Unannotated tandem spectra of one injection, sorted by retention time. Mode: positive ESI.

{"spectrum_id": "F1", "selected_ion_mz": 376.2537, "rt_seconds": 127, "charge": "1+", "peakList": [[57.0700,100],[191.1116,16],[218.1357,13],[219.1045,17],[224.1022,31],[258.1577,19],[260.1521,15],[276.1750,8],[292.1887,18],[330.2745,11]]}

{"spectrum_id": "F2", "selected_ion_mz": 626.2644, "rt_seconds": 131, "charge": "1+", "peakList": [[117.0918,1],[192.0645,1],[437.1948,12],[438.1931,3],[622.5283,1],[626.2736,100]]}

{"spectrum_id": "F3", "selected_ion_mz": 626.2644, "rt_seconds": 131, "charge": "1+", "peakList": [[437.1941,100],[438.1962,27],[439.1961,6],[626.2724,15]]}

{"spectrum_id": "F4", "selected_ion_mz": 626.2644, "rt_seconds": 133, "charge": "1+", "peakList": [[117.8871,2],[133.0623,3],[142.0857,2],[144.0766,2],[250.1990,1],[275.1246,2],[381.0287,1],[415.1209,1],[427.2049,1],[436.1776,1],[437.1903,15],[437.9208,1],[438.1874,5],[438.2140,2],[491.1728,1],[494.1168,1],[582.1722,1],[626.2708,100]]}

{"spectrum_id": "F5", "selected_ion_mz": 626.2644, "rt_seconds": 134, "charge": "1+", "peakList": [[149.1168,7],[162.0860,4],[173.0672,7],[232.0812,1],[245.0954,6],[291.1589,6],[292.1542,3],[327.1903,3],[366.6725,2],[437.1924,14],[475.1709,5],[493.1254,2],[538.9549,4],[611.1920,4],[626.2703,100]]}

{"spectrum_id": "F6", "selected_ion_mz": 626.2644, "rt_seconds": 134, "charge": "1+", "peakList": [[59.0469,5],[89.0597,14],[158.0558,7],[214.2536,10],[243.0829,8],[261.0795,7],[291.1594,12],[303.1086,6],[310.1616,4],[375.2113,4],[415.8221,7],[437.1857,24],[469.2198,4],[484.1673,4],[490.1814,5],[502.2973,4],[567.2521,4],[626.2701,100]]}

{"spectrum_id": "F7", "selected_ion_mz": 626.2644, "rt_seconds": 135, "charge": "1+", "peakList": [[89.0595,19],[107.0075,12],[118.0593,14],[133.0902,8],[159.1141,18],[183.0449,9],[251.0431,9],[291.1472,16],[303.1203,9],[357.1437,8],[371.2632,7],[378.0807,15],[397.2673,10],[437.1880,100],[438.1934,24],[521.1525,9],[551.2750,9],[626.2728,8]]}

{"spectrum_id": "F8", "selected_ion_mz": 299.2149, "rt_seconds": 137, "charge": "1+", "peakList": [[55.0543,33],[81.0659,22],[165.1117,100],[198.0533,59],[281.0555,19]]}

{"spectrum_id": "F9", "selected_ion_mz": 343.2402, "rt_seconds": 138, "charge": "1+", "peakList": [[69.0688,10],[123.0438,4],[136.0346,8],[201.0545,4],[227.0612,4],[253.2442,14],[253.2772,1],[285.1062,5],[307.1183,3],[317.1797,3],[325.1609,3],[327.2844,6],[343.2442,100]]}

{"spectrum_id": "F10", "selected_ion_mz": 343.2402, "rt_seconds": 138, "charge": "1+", "peakList": [[101.0546,8],[160.0719,5],[192.9517,12],[225.0864,18],[269.1353,9],[275.2166,3],[316.1339,13],[343.2435,100]]}

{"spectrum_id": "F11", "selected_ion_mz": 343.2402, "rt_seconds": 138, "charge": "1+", "peakList": [[59.9998,34],[74.0493,11],[75.0444,39],[159.1159,100],[167.0605,52],[207.0275,29],[243.1935,22],[274.2119,30],[332.1891,59]]}

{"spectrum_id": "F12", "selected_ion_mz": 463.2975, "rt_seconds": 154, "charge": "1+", "peakList": [[52.9924,7],[68.0164,11],[96.0524,4],[98.0236,28],[111.0358,28],[126.0472,8],[127.0254,7],[155.0587,5],[156.0699,14],[186.0844,13],[200.0824,17],[215.0730,13],[337.1455,14],[338.1547,8],[377.1730,6],[378.1863,12],[392.1968,6],[463.2939,100]]}

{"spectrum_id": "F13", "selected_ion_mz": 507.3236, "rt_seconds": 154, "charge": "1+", "peakList": [[190.0722,2],[376.2082,1],[505.7963,1],[507.3207,100]]}

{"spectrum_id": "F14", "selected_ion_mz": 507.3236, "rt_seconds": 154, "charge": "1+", "peakList": [[95.0417,1],[161.0703,2],[171.0597,2],[223.0480,4],[240.1101,1],[261.1357,5],[371.1573,4],[381.1809,1],[445.3233,1],[463.2255,2],[465.3697,5],[504.5015,1],[507.3203,100]]}

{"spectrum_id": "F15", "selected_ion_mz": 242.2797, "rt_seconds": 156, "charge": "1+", "peakList": [[55.0461,7],[57.0629,100],[58.0625,25],[71.0758,99],[85.0935,29],[187.1657,18]]}

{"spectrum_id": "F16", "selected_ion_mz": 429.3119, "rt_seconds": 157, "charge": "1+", "peakList": [[57.0706,100],[88.9943,47],[119.0790,37],[121.0074,37],[125.0927,99],[133.0069,79],[168.0560,27],[183.1127,52],[192.9794,17],[272.1096,40]]}

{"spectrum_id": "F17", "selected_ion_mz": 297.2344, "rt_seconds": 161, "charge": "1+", "peakList": [[210.1218,4],[278.2188,3],[280.1659,2],[281.0481,28],[282.0442,1],[282.2707,2],[283.2766,2],[297.2373,100]]}

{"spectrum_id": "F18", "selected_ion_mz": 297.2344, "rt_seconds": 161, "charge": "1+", "peakList": [[55.0174,65],[72.0420,13],[74.0489,28],[91.0216,17],[111.1138,41],[149.0424,50],[189.0905,28],[248.9814,16],[265.0104,32],[281.0463,3],[282.0453,54],[282.2820,61],[283.0381,24],[283.2766,9],[297.2375,100]]}

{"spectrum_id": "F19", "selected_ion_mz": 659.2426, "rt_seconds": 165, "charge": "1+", "peakList": [[376.2685,1],[407.0727,2],[407.2340,7],[493.0804,8],[659.2468,100]]}

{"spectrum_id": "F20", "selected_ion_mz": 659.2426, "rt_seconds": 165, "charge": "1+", "peakList": [[85.8864,3],[117.0907,5],[140.0768,2],[282.0441,2],[301.1308,3],[355.7163,1],[386.2285,8],[394.2686,4],[404.1763,4],[417.2292,2],[625.3064,2],[630.1177,3],[644.5911,2],[655.6113,2],[656.7185,2],[659.2476,100]]}

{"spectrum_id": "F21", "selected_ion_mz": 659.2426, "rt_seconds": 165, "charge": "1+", "peakList": [[73.0236,8],[86.1033,8],[87.0421,5],[89.0621,6],[120.0869,10],[335.1824,4],[336.1643,4],[371.1769,5],[460.2585,9],[493.1972,6],[494.2011,8],[497.2028,9],[526.1655,3],[659.2464,100]]}

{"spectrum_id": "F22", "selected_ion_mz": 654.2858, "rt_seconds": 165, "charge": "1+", "peakList": [[59.0472,19],[119.0862,45],[126.0546,22],[131.0484,20],[293.2005,27],[333.0956,22],[335.6951,22],[351.8128,21],[369.1280,48],[369.9933,20],[370.1305,51],[476.9991,17],[487.1782,23],[503.1899,100],[504.1873,40],[505.1859,30],[637.2740,30],[638.2644,37]]}

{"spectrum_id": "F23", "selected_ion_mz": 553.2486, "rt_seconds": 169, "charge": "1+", "peakList": [[89.0605,3],[131.0999,2],[157.9402,1],[203.1300,1],[240.2377,1],[242.2779,1],[328.1981,2],[367.2765,1],[398.2738,1],[419.1104,2],[440.2601,1],[465.2743,1],[469.7142,1],[537.3586,1],[537.4307,1],[550.1300,1],[551.2587,1],[553.2536,100]]}

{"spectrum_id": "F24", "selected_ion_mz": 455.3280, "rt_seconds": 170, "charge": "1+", "peakList": [[455.1932,1],[455.3347,100]]}

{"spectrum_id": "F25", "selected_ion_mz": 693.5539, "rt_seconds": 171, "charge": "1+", "peakList": [[118.0944,3],[244.8638,1],[406.0905,1],[440.3354,2],[465.3408,1],[548.2180,1],[559.2575,1],[571.4353,1],[631.1231,1],[680.2383,1],[691.7214,1],[693.5634,100]]}

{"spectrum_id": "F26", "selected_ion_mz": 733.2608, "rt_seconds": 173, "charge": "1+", "peakList": [[305.1118,5],[435.2337,2],[492.3593,3],[493.2025,1],[704.1652,1],[719.5145,3],[728.5111,2],[733.2705,100]]}

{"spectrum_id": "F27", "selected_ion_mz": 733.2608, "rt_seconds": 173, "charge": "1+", "peakList": [[162.1173,1],[265.1739,1],[457.1574,2],[466.1095,1],[477.3080,1],[493.1989,2],[691.3571,1],[700.6701,2],[731.3127,1],[733.2676,100]]}

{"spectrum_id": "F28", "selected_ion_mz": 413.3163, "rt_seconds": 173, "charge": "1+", "peakList": [[57.0664,14],[81.0671,20],[119.0840,28],[120.0860,15],[121.0652,12],[132.9933,15],[137.1298,25],[191.0067,33],[201.1001,6],[211.2116,6],[212.0930,11],[251.1577,15],[267.2668,7],[271.1531,27],[326.9643,12],[327.9629,33],[367.1377,7],[413.3192,100]]}

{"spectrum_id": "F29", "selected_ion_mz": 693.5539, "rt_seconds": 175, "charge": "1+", "peakList": [[197.0264,2],[207.1067,2],[261.1668,1],[281.1324,1],[308.7264,3],[559.3369,1],[562.3045,1],[585.3879,2],[693.5602,100]]}

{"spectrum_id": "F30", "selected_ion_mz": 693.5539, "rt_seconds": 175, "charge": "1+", "peakList": [[190.0461,2],[195.0748,1],[197.0204,2],[224.1640,3],[305.2697,2],[305.9398,7],[309.2751,2],[414.0969,2],[463.2914,1],[521.1496,1],[521.2969,1],[575.4583,1],[609.3492,1],[680.1068,1],[689.5662,1],[691.1754,1],[691.7626,1],[693.5630,100]]}

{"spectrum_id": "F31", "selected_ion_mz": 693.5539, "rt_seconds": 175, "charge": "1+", "peakList": [[81.0701,3],[89.0561,3],[119.0814,6],[140.0684,3],[197.0116,4],[309.2775,1],[349.2761,3],[414.1908,4],[428.4276,3],[450.3210,3],[459.1401,5],[522.1486,7],[533.1685,4],[609.3465,2],[613.4447,3],[630.2066,2],[658.5372,4],[693.5611,100]]}

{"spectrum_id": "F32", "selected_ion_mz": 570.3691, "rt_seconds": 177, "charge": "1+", "peakList": [[111.0470,1],[119.0796,2],[182.0528,2],[213.0670,2],[247.7992,1],[267.1035,2],[356.2357,4],[381.2933,26],[382.0264,1],[382.3042,4],[383.2896,2],[497.2030,2],[570.3738,100]]}

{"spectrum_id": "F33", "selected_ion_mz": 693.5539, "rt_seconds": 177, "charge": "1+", "peakList": [[59.0492,4],[117.0523,2],[119.0837,2],[181.0791,1],[220.8677,1],[222.1473,2],[289.1265,2],[333.1147,1],[521.1269,1],[611.7578,2],[663.4847,1],[689.6160,1],[693.5608,100]]}

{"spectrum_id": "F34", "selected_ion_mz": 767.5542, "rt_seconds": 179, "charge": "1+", "peakList": [[95.0868,1],[121.0688,1],[127.1001,1],[149.0426,2],[206.0133,1],[259.0963,2],[315.7465,1],[473.3576,1],[719.5289,1],[763.0691,1],[767.5646,100]]}

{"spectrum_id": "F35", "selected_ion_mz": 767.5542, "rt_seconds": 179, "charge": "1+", "peakList": [[59.0510,5],[67.0521,2],[72.0779,3],[87.0451,4],[115.0739,6],[119.0845,4],[120.0873,3],[129.0923,3],[149.0448,25],[150.0417,4],[151.0524,4],[255.1568,3],[299.2599,2],[461.3285,2],[483.2877,2],[489.3307,2],[572.6928,4],[767.5605,100]]}

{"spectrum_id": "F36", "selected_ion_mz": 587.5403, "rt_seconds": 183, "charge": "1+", "peakList": [[587.3905,17],[587.5485,100],[587.8710,1],[588.0286,1]]}

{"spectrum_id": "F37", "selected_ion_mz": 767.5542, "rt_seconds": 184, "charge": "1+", "peakList": [[149.0391,2],[205.0715,1],[617.5422,1],[681.4644,1],[708.2706,2],[749.9443,1],[764.2440,1],[765.5350,1],[767.5619,100]]}

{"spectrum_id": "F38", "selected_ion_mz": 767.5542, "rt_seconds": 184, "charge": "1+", "peakList": [[116.0726,1],[149.0429,2],[205.0765,4],[259.0596,3],[332.2631,1],[351.0638,2],[489.3393,1],[511.3266,2],[566.9763,1],[708.4592,1],[750.0769,1],[765.5950,1],[767.5635,100]]}

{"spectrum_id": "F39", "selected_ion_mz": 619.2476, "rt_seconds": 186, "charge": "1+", "peakList": [[112.0437,13],[117.0667,13],[119.0847,97],[187.1077,7],[223.0614,10],[225.0505,12],[373.2663,10],[607.2331,4],[615.4951,8],[619.2554,100]]}

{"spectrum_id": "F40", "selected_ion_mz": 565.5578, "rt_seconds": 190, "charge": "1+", "peakList": [[64.9854,1],[81.0696,2],[259.0545,2],[281.2899,4],[282.2799,7],[283.2956,3],[299.3010,4],[309.1937,1],[309.3256,2],[310.3110,8],[311.3258,3],[327.3313,13],[328.3360,2],[329.3382,2],[430.8987,2],[509.3812,1],[549.4644,1],[565.5640,100]]}

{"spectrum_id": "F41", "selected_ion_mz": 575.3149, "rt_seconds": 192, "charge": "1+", "peakList": [[308.1491,100],[452.0510,72],[533.8422,80],[571.5771,33]]}

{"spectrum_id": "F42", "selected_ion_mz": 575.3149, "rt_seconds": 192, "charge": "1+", "peakList": [[73.0295,82],[147.0655,37],[267.1925,82],[307.2500,100],[345.3420,54],[475.0048,39],[531.2844,50],[563.0598,30]]}

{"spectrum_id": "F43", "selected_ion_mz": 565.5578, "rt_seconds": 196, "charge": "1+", "peakList": [[95.0901,6],[133.0666,6],[158.9619,9],[225.0554,6],[273.2318,8],[281.2910,44],[282.2785,60],[283.2834,13],[299.3037,63],[300.3101,31],[309.3249,35],[310.3126,49],[311.3111,12],[327.3359,40],[328.3362,35],[332.2578,8],[457.3425,6],[565.5659,100]]}

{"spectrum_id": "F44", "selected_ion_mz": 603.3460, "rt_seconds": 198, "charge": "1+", "peakList": [[266.2513,2],[313.2641,3],[368.2776,2],[382.2844,2],[600.4089,1],[601.1656,1],[601.7149,1],[603.3517,100]]}

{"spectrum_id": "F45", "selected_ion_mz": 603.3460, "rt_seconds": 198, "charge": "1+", "peakList": [[264.0592,6],[291.1812,11],[319.1833,16],[495.2621,23],[603.3502,100]]}

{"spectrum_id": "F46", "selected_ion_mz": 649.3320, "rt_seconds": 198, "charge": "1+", "peakList": [[59.0605,5],[106.9245,1],[158.1043,2],[192.1595,2],[297.2726,2],[519.3493,1],[611.9434,1],[640.5214,3],[645.9694,1],[649.3384,100]]}

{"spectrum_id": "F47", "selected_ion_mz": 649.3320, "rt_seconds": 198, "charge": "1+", "peakList": [[111.0395,5],[161.1329,3],[235.1776,1],[236.1595,1],[282.0425,1],[355.0685,4],[445.9604,2],[447.3023,2],[617.5069,1],[631.7410,2],[633.4716,2],[645.2429,1],[649.3372,100]]}

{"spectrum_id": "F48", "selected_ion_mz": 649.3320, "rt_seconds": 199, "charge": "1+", "peakList": [[149.1272,3],[207.0620,12],[227.1918,6],[295.1843,13],[297.2758,9],[329.2698,7],[341.3023,14],[409.2723,3],[612.5773,2],[649.3342,100]]}

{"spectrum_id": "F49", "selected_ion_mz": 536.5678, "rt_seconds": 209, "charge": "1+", "peakList": [[113.0944,1],[223.0726,2],[273.1778,2],[281.0458,1],[281.2938,1],[282.7294,1],[283.2916,4],[285.2938,1],[299.0735,2],[357.0640,1],[371.0934,1],[427.3312,1],[492.0550,1],[503.1112,1],[504.1047,1],[505.1297,1],[519.1339,2],[536.5745,100]]}

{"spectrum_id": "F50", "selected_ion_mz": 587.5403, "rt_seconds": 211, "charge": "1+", "peakList": [[67.0517,1],[71.0867,8],[89.0653,4],[95.0835,1],[125.0979,6],[162.1002,5],[281.1854,2],[281.2886,5],[301.1368,5],[308.1545,5],[310.3290,4],[327.3539,6],[336.3189,8],[353.3626,1],[444.3464,2],[585.2223,1],[587.5456,100]]}

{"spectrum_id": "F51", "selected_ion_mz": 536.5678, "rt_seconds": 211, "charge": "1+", "peakList": [[57.0718,1],[116.1023,2],[281.0486,2],[281.2956,1],[282.0521,2],[282.2807,2],[299.3051,1],[302.9764,2],[318.0866,1],[475.2789,1],[503.1107,1],[505.0994,1],[519.1290,1],[520.4136,1],[521.1412,1],[534.3745,1],[536.5749,100]]}

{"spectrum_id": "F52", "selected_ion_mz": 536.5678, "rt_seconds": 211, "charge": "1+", "peakList": [[57.0707,3],[74.0561,1],[81.0696,1],[130.1275,1],[183.1699,1],[222.9693,1],[281.0533,1],[281.2865,2],[282.0575,2],[282.2762,2],[283.0499,1],[283.2939,1],[284.2902,2],[299.2987,5],[300.3043,1],[323.1566,1],[354.3724,1],[536.5743,100]]}

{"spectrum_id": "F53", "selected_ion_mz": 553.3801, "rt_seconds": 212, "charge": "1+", "peakList": [[71.0858,7],[87.0463,10],[129.9816,5],[133.0867,4],[157.1229,5],[263.1992,12],[297.2785,5],[313.1796,100],[314.1814,22]]}

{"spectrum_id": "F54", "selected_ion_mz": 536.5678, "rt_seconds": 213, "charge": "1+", "peakList": [[57.0308,2],[85.1066,1],[128.1547,2],[145.1100,1],[154.0749,1],[158.9624,1],[167.1646,2],[268.3002,1],[270.3066,3],[281.0470,2],[281.2971,2],[282.2731,2],[283.2884,1],[284.2965,1],[299.3030,1],[300.3127,2],[368.3789,2],[536.5736,100]]}

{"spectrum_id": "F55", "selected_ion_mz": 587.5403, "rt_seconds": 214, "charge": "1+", "peakList": [[57.0719,1],[238.0983,1],[250.0635,4],[269.2455,4],[307.1281,4],[307.3134,1],[335.2753,2],[362.1791,1],[420.1877,1],[433.3552,1],[474.3045,1],[474.3275,2],[475.3170,8],[531.3790,8],[532.3779,3],[533.3754,2],[561.4600,1],[587.5480,100]]}

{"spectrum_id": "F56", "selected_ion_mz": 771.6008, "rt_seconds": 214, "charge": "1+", "peakList": [[249.2521,100],[283.0454,40],[417.0534,50],[474.9937,39],[487.3304,38],[567.8773,55],[616.3323,41],[637.9197,20],[638.9149,89],[641.0577,38],[657.4894,43],[722.7275,86],[741.4577,80],[762.5068,51],[766.8379,30]]}

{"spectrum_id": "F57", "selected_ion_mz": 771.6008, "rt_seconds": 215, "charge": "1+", "peakList": [[57.0426,17],[86.0985,7],[89.0595,17],[163.1098,9],[209.2225,10],[223.0588,8],[265.1234,13],[267.2639,6],[411.2496,10],[416.0443,8],[431.0608,7],[433.0708,7],[433.2589,9],[490.3728,6],[511.3384,12],[515.3753,11],[696.7686,7],[771.6095,100]]}

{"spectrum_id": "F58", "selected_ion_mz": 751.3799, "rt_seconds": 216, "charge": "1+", "peakList": [[121.0748,3],[641.2239,1],[668.9515,1],[715.6424,1],[735.4696,1],[745.5302,1],[751.3890,100]]}

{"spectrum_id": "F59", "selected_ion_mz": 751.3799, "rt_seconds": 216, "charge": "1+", "peakList": [[85.0440,5],[85.0997,5],[87.0416,7],[144.0534,3],[156.0768,2],[175.1270,4],[297.2784,4],[337.0687,3],[380.4000,2],[510.3046,4],[563.4706,9],[564.4480,3],[564.4835,5],[577.3633,7],[656.5183,3],[676.4394,3],[681.7735,2],[751.3896,100]]}

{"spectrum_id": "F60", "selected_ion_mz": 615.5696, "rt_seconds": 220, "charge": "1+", "peakList": [[130.0642,1],[135.1125,3],[139.1089,2],[163.1181,4],[165.0848,2],[177.1302,3],[216.0921,2],[229.1980,2],[304.1201,1],[309.0908,2],[338.3333,4],[355.3556,2],[376.2542,5],[376.3910,1],[386.2489,2],[573.3626,1],[613.5298,3],[615.5765,100]]}

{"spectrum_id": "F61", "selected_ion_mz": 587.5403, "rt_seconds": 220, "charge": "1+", "peakList": [[80.9476,1],[154.0780,2],[360.2990,1],[398.2341,1],[531.4197,1],[587.5466,100]]}

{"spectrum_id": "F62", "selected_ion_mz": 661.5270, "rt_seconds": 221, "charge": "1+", "peakList": [[59.0496,3],[309.2672,2],[319.2119,2],[320.2470,4],[321.2353,2],[385.1149,5],[438.2825,11],[495.4164,11],[535.8610,10],[551.3170,8],[552.3306,8],[643.6306,2],[657.7371,3],[660.0172,2],[661.5346,100]]}

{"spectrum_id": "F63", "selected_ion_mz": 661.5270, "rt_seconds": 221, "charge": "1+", "peakList": [[59.0466,12],[87.0456,6],[185.0929,5],[257.2473,5],[309.2777,11],[315.2551,11],[321.2448,4],[341.2986,5],[383.8199,4],[524.4688,5],[551.3326,9],[553.0948,6],[554.3623,5],[607.3867,28],[607.5889,6],[608.4002,7],[646.4968,6],[661.5336,100]]}

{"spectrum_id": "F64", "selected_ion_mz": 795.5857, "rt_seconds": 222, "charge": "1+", "peakList": [[97.1037,2],[149.0477,1],[242.2726,1],[318.0731,1],[437.2904,1],[445.7912,1],[469.2885,2],[513.4241,1],[624.5150,1],[662.4540,1],[759.4149,1],[795.5939,100]]}

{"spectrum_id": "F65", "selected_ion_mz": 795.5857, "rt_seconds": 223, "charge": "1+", "peakList": [[99.0771,2],[181.1891,1],[186.1167,2],[253.1570,3],[273.1855,1],[295.3027,1],[414.2860,1],[420.1302,1],[459.9239,1],[523.8582,1],[569.4471,1],[593.9338,1],[636.5042,1],[643.3917,1],[702.8737,1],[716.4660,1],[765.6544,1],[795.5940,100]]}

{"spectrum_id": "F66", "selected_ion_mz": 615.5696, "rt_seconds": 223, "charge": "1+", "peakList": [[231.0863,1],[289.0859,2],[323.1944,1],[336.3159,1],[376.2163,3],[513.3194,2],[513.6596,1],[543.2900,1],[548.7408,2],[558.1549,1],[615.5766,100]]}

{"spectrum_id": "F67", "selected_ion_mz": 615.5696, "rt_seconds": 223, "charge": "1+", "peakList": [[59.0471,3],[87.0433,5],[242.2784,2],[269.0959,2],[376.2572,3],[377.2500,1],[395.2366,1],[458.1259,1],[471.6741,1],[575.3511,1],[596.0449,3],[600.3507,3],[601.0020,1],[611.9270,2],[612.7045,1],[613.0566,1],[613.4636,1],[615.5786,100]]}

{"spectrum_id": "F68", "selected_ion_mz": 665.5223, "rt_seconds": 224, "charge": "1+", "peakList": [[58.0714,1],[169.0305,1],[198.0744,1],[326.2653,1],[364.3665,1],[384.1314,1],[440.2181,1],[496.2760,1],[497.2708,1],[552.3318,2],[553.3288,2],[608.3845,3],[609.1673,1],[609.3884,7],[610.3929,2],[632.0104,1],[660.0948,1],[665.5280,100]]}

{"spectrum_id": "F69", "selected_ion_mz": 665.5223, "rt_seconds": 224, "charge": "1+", "peakList": [[57.0700,35],[58.0724,6],[311.2891,11],[327.0769,5],[328.0809,5],[383.1437,11],[384.1467,17],[385.1519,6],[439.2038,10],[440.2066,38],[441.2083,25],[495.2588,12],[496.2673,57],[497.2694,100],[498.2753,15],[552.3296,10],[553.3320,26],[665.5316,53]]}

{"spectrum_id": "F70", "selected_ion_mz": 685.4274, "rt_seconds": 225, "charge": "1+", "peakList": [[685.4374,100]]}

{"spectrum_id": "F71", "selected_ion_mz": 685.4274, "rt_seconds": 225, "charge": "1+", "peakList": [[498.2733,1],[685.4376,100]]}

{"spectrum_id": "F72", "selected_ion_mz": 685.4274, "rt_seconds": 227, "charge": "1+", "peakList": [[649.4714,100]]}

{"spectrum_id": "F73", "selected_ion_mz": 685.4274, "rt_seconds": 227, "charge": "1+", "peakList": [[177.8419,100]]}

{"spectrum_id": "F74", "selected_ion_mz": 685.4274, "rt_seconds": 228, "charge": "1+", "peakList": [[89.0558,2],[685.4349,100]]}

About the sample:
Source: Antarctic bacteria
Instrument: Agilent QTOF
Run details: treatment: sodium nitroprusside (SNP); medium: ISP2
Project: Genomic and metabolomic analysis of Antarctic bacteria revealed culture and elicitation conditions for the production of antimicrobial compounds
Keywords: Metabolome, Antarctic, Bacteria
MassIVE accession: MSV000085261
